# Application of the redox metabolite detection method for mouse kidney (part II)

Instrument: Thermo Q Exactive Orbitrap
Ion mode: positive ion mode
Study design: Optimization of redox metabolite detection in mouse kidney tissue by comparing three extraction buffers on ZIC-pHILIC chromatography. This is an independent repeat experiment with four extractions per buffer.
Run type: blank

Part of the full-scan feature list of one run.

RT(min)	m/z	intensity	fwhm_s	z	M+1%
13.45	263.910	3.0e4	31	-	-
13.45	292.908	2.9e4	15	-	-
13.45	139.075	2.9e4	98	-	-
13.45	168.138	2.6e4	17	-	-
13.45	334.873	2.5e4	13	-	-
13.45	102.091	2.5e4	35	-	-
13.45	280.162	2.3e4	15	-	-
13.45	121.101	2.1e4	11	-	-
13.53	148.025	3.3e4	20	-	-
13.53	220.177	3.2e4	41	-	-
13.53	256.263	3.1e4	31	-	-
13.53	300.201	2.9e4	39	-	-
13.53	137.096	2.3e4	11	-	-
13.53	243.936	2.2e4	9	-	-
13.56	128.070	3.2e4	15	-	-
13.56	196.105	3.2e4	24	-	-
13.56	242.914	2.8e4	9	-	-
13.56	234.134	2.8e4	22	-	-
13.56	165.055	2.7e4	11	-	-
13.56	144.102	2.4e4	9	-	-
13.56	172.958	2.4e4	13	-	-
13.56	204.123	2.0e4	9	-	-
13.60	274.893	3.3e4	68	-	-
13.60	296.918	3.1e4	20	-	-
13.60	545.460	3.0e4	11	-	-
13.60	167.154	3.0e4	17	-	-
13.60	89.060	2.9e4	24	-	-
13.60	405.300	2.3e4	9	-	-
13.60	247.226	2.1e4	11	-	-
13.64	414.849	3.4e4	20	-	-
13.64	278.268	3.2e4	24	-	-
13.64	171.959	2.9e4	37	-	-
13.64	185.117	2.8e4	20	-	-
13.64	147.080	2.7e4	11	-	-
13.64	550.217	2.7e4	15	-	-
13.64	121.040	2.5e4	15	-	-
13.64	175.119	2.3e4	13	-	-
13.64	237.169	1.9e4	9	-	-
13.71	391.960	3.2e4	24	-	-
13.71	203.955	2.9e4	17	-	-
13.71	221.117	2.6e4	9	-	-
13.71	332.185	2.2e4	15	-	-
13.71	121.065	2.1e4	9	-	-
13.75	758.220	2.7e4	15	-	-
13.75	189.123	2.7e4	51	-	-
13.75	476.198	2.4e4	17	-	-
13.75	209.165	2.3e4	13	-	-
13.75	156.149	2.2e4	9	-	-
13.78	130.050	3.0e4	28	-	-
13.78	439.220	2.9e4	35	-	-
13.78	174.112	2.9e4	13	-	-
13.78	189.148	2.8e4	15	-	-
13.78	256.175	2.7e4	17	-	-
13.78	290.268	2.7e4	9	-	-
13.78	195.974	1.9e4	9	-	-
13.82	303.903	2.7e4	58	-	-
13.82	166.097	2.2e4	9	-	-
13.82	243.936	2.2e4	11	-	-
13.82	224.164	2.2e4	9	-	-
13.85	120.024	2.4e4	11	-	-
13.85	260.149	2.3e4	12	-	-
13.89	210.112	3.1e4	20	-	-
13.93	263.910	3.1e4	47	-	-
13.93	414.849	2.7e4	20	-	-
13.93	121.040	2.4e4	11	-	-
13.93	402.882	2.4e4	28	-	-
13.93	240.918	2.1e4	10	-	-
13.96	74.099	2.9e4	12	-	-
13.96	300.884	2.2e4	16	-	-
14.00	250.994	3.0e4	13	-	-
14.00	343.295	2.2e4	10	-	-
14.00	166.097	2.2e4	24	-	-
14.00	187.096	2.2e4	23	-	-
14.00	126.052	2.2e4	10	-	-
14.00	115.112	1.8e4	10	-	-
14.02	193.122	3.0e4	199	-	-
14.02	256.165	2.8e4	16	-	-
14.02	332.185	2.3e4	12	-	-
14.02	620.436	2.2e4	16	-	-
14.02	288.253	2.2e4	17	-	-
14.02	137.096	2.0e4	7	-	-
14.05	278.903	3.1e4	57	-	-
14.05	162.112	3.1e4	18	-	-
14.05	292.908	2.5e4	21	-	-
14.05	217.107	2.5e4	10	-	-
14.05	314.146	2.4e4	12	-	-
14.05	424.864	2.3e4	12	-	-
14.05	103.956	2.3e4	16	-	-
14.05	448.349	2.2e4	17	-	-
14.05	241.191	2.1e4	14	-	-
14.07	296.918	3.1e4	28	-	-
14.07	168.138	2.9e4	64	-	-
14.07	172.958	2.7e4	16	-	-
14.07	243.206	2.4e4	43	-	-
14.07	221.117	2.3e4	16	-	-
14.07	222.884	2.2e4	13	-	-
14.07	445.119	2.1e4	15	-	-
14.07	204.123	1.9e4	15	-	-
14.07	216.159	1.9e4	12	-	-
14.10	173.117	2.7e4	98	-	-
14.10	195.088	2.6e4	22	-	-
14.10	370.982	2.5e4	29	-	-
14.10	539.163	2.3e4	11	-	-
14.10	224.164	2.2e4	16	-	-
14.10	203.106	2.0e4	7	-	-
14.10	210.185	2.0e4	12	-	-
14.12	379.901	2.9e4	63	-	-
14.12	521.381	2.2e4	29	-	-
14.15	234.134	3.0e4	46	-	-
14.15	187.133	2.9e4	72	-	-
14.15	179.990	2.3e4	13	-	-
14.17	173.153	3.2e4	46	-	-
14.17	118.068	3.1e4	111	-	-
14.17	137.046	2.8e4	25	-	-
14.17	250.178	2.7e4	12	-	-
14.17	198.160	2.6e4	58	-	-
14.17	112.112	2.6e4	13	-	-
14.17	236.164	2.5e4	28	-	-
14.17	131.162	2.4e4	45	-	-
14.17	200.201	2.1e4	16	-	-
14.17	191.128	2.0e4	9	-	-
14.20	91.054	2.2e4	27	-	-
14.20	367.295	2.0e4	10	-	-
14.20	201.168	1.9e4	6	-	-
14.22	220.182	3.1e4	53	-	-
14.22	147.113	2.4e4	19	-	-
14.25	256.263	3.4e4	367	-	-
14.25	117.102	3.1e4	159	-	-
14.25	545.460	2.9e4	35	-	-
14.25	154.123	2.8e4	61	-	-
14.25	312.228	2.7e4	12	-	-
14.25	148.025	2.5e4	34	-	-
14.25	150.027	2.4e4	101	-	-
14.25	308.279	2.3e4	9	-	-
14.25	408.272	2.3e4	15	-	-
14.25	378.874	2.2e4	13	-	-
14.25	213.185	2.1e4	46	-	-
14.25	477.223	1.9e4	16	-	-
14.27	224.185	2.6e4	22	-	-
14.27	283.165	2.6e4	36	-	-
14.27	123.080	2.5e4	55	-	-
14.27	124.041	2.4e4	13	-	-
14.27	209.068	1.8e4	13	-	-
14.30	121.101	3.1e4	36	-	-
14.30	114.111	2.7e4	15	-	-
14.30	112.095	2.6e4	13	-	-
14.30	137.096	2.4e4	28	-	-
14.30	278.202	2.3e4	34	-	-
14.30	331.128	2.3e4	13	-	-
14.30	164.920	2.0e4	22	-	-
14.32	229.235	2.9e4	22	-	-
14.32	241.906	2.9e4	46	-	-
14.32	343.295	2.5e4	18	-	-
14.32	414.849	2.4e4	13	-	-
14.35	437.345	2.5e4	21	-	-
14.35	124.040	2.4e4	42	-	-
14.35	227.200	2.2e4	22	-	-
14.35	448.290	2.0e4	18	-	-
14.35	131.118	2.0e4	27	-	-
14.37	111.117	2.6e4	27	-	-
14.37	366.874	2.4e4	16	-	-
14.37	191.111	2.2e4	40	-	-
14.40	131.085	3.0e4	27	-	-
14.42	313.175	2.8e4	21	-	-
14.42	129.102	2.7e4	36	-	-
14.42	415.211	2.2e4	24	-	-
14.42	229.216	2.0e4	15	-	-
14.45	217.191	2.9e4	40	-	-
14.45	435.176	1.9e4	7	-	-
14.47	391.960	3.4e4	146	-	-
14.47	409.183	2.6e4	34	-	-
14.47	195.138	2.5e4	52	-	-
14.47	125.060	2.3e4	13	-	-
14.47	121.040	2.3e4	24	-	-
14.47	221.117	2.0e4	12	-	-
14.47	144.065	1.9e4	21	-	-
14.50	759.221	2.2e4	10	-	-
14.52	193.159	2.5e4	31	-	-
14.52	448.349	2.4e4	15	-	-
14.55	202.144	2.9e4	53	-	-
14.57	184.133	3.0e4	31	-	-
14.57	362.868	2.9e4	52	-	-
14.57	210.112	2.8e4	57	-	-
14.60	550.217	3.1e4	52	-	-
14.60	256.165	2.6e4	27	-	-
14.60	196.882	2.6e4	27	-	-
14.60	556.854	1.7e4	12	-	-
14.62	262.165	2.3e4	39	-	-
14.62	163.907	1.9e4	19	-	-
14.65	140.107	2.4e4	22	-	-
14.65	184.144	1.9e4	9	-	-
14.67	173.165	2.7e4	156	-	-
14.67	288.253	2.3e4	18	-	-
14.70	229.235	3.0e4	12	-	-
14.70	405.299	2.7e4	46	-	-
14.70	125.038	2.5e4	19	-	-
14.70	408.272	2.3e4	19	-	-
14.70	409.183	2.2e4	19	-	-
14.72	382.876	2.7e4	19	-	-
14.72	158.081	2.3e4	34	-	-
